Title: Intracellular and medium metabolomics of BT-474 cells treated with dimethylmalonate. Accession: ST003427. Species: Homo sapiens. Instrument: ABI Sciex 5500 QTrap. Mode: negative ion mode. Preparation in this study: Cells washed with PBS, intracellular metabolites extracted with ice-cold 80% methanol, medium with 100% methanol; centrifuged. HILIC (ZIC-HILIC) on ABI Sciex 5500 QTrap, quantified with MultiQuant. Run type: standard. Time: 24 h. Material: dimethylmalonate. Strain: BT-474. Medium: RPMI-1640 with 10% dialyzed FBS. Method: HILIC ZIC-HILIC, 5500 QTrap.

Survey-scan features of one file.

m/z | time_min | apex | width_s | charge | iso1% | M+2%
269.249 | 0.74 | 2.8e3 | 5 | - | - | -
253.217 | 1.01 | 2.7e3 | 4 | - | - | -
255.230 | 1.35 | 4.9e5 | 13 | - | - | -
253.217 | 1.35 | 2.4e4 | 14 | - | - | -
269.249 | 1.38 | 3.0e4 | 12 | - | - | -
227.202 | 1.41 | 1.2e4 | 15 | - | - | -
78.960 | 2.39 | 3.1e2 | 6 | - | - | -
78.960 | 2.49 | 1.6e2 | 9 | - | - | -
88.052 | 2.70 | 1.4e4 | 119 | - | - | -
73.030 | 2.75 | 4.7e4 | 42 | - | - | -
78.960 | 2.83 | 3.1e2 | 11 | - | - | -
87.009 | 3.16 | 6.7e3 | 18 | - | - | -
78.960 | 3.20 | 4.6e2 | 6 | - | - | -
71.014 | 3.27 | 9.5e3 | 18 | - | - | -
59.014 | 3.48 | 5.9e5 | 120 | - | - | -
147.045 | 3.82 | 1.6e3 | 10 | - | - | -
44.998 | 3.84 | 7.9e5 | 120 | - | - | -
78.960 | 3.86 | 1.6e2 | 10 | - | - | -
87.009 | 3.93 | 6.5e2 | 18 | - | - | -
78.960 | 4.09 | 2.3e2 | 10 | - | - | -
78.960 | 4.18 | 1.6e2 | 9 | - | - | -
408.011 | 4.26 | 6.7e1 | 8 | - | - | -
147.045 | 4.34 | 2.9e2 | 5 | - | - | -
78.960 | 4.45 | 2.5e2 | 4 | - | - | -
147.045 | 4.47 | 2.9e2 | 6 | - | - | -
408.011 | 4.70 | 3.3e2 | 7 | - | - | -
78.960 | 4.75 | 3.3e2 | 3 | - | - | -
78.960 | 4.93 | 4.9e2 | 9 | - | - | -
78.960 | 4.99 | 4.1e2 | 4 | - | - | -
88.040 | 5.33 | 1.1e4 | 106 | - | - | -
78.960 | 5.41 | 5.9e2 | 8 | - | - | -
78.960 | 5.41 | 4.0e2 | 7 | - | - | -
78.960 | 5.47 | 1.6e2 | 9 | - | - | -
78.960 | 5.56 | 5.1e2 | 5 | - | - | -
78.960 | 5.90 | 3.1e2 | 6 | - | - | -
102.056 | 5.99 | 5.6e3 | 9 | - | - | -
78.960 | 6.01 | 6.1e2 | 6 | - | - | -
120.012 | 6.05 | 8.6e3 | 105 | - | - | -
78.960 | 6.10 | 6.1e2 | 4 | - | - | -
128.035 | 6.10 | 5.5e2 | 14 | - | - | -
99.009 | 6.15 | 2.6e3 | 12 | - | - | -
88.040 | 6.22 | 7.7e3 | 4 | - | - | -
88.040 | 6.26 | 8.1e3 | 8 | - | - | -
88.040 | 6.30 | 9.6e3 | 10 | - | - | -
88.040 | 6.34 | 8.9e3 | 4 | - | - | -
128.035 | 6.35 | 1.2e3 | 18 | - | - | -
102.056 | 6.43 | 9.0e3 | 11 | - | - | -
79.957 | 6.45 | 7.4e3 | 5 | - | - | -
78.960 | 6.47 | 6.7e2 | 9 | - | - | -
88.040 | 6.61 | 1.4e4 | 20 | - | - | -
88.040 | 6.63 | 1.1e4 | 11 | - | - | -
71.014 | 6.70 | 5.3e4 | 8 | - | - | -
115.004 | 6.73 | 4.7e3 | 11 | - | - | -
74.007 | 6.73 | 5.4e2 | 10 | - | - | -
71.014 | 6.84 | 5.6e4 | 7 | - | - | -
102.056 | 6.86 | 2.6e3 | 9 | - | - | -
71.014 | 6.89 | 4.4e4 | 4 | - | - | -
99.009 | 6.89 | 2.5e3 | 33 | - | - | -
88.040 | 6.94 | 5.2e3 | 8 | - | - | -
73.033 | 6.96 | 1.3e4 | 180 | - | - | -
88.040 | 7.01 | 8.2e3 | 20 | - | - | -
71.014 | 7.06 | 4.1e4 | 3 | - | - | -
71.014 | 7.15 | 5.0e4 | 4 | - | - | -
88.040 | 7.17 | 7.3e3 | 5 | - | - | -
120.012 | 7.22 | 2.0e3 | 8 | - | - | -
88.040 | 7.27 | 6.8e3 | 5 | - | - | -
71.014 | 7.34 | 4.5e4 | 4 | - | - | -
88.040 | 7.34 | 7.7e3 | 5 | - | - | -
88.040 | 7.48 | 8.8e3 | 63 | - | - | -
115.004 | 7.50 | 2.9e4 | 23 | - | - | -
71.014 | 7.59 | 6.3e4 | 44 | - | - | -
120.012 | 7.64 | 1.6e4 | 11 | - | - | -
120.012 | 7.70 | 1.6e3 | 8 | - | - | -
74.007 | 7.88 | 4.5e2 | 4 | - | - | -
87.009 | 8.32 | 2.7e3 | 89 | - | - | -
71.014 | 8.40 | 5.4e4 | 31 | - | - | -
111.009 | 9.95 | 1.9e4 | 318 | - | - | -
156.078 | 12.77 | 4.3e2 | 25 | - | - | -
131.083 | 12.79 | 5.1e3 | 28 | - | - | -
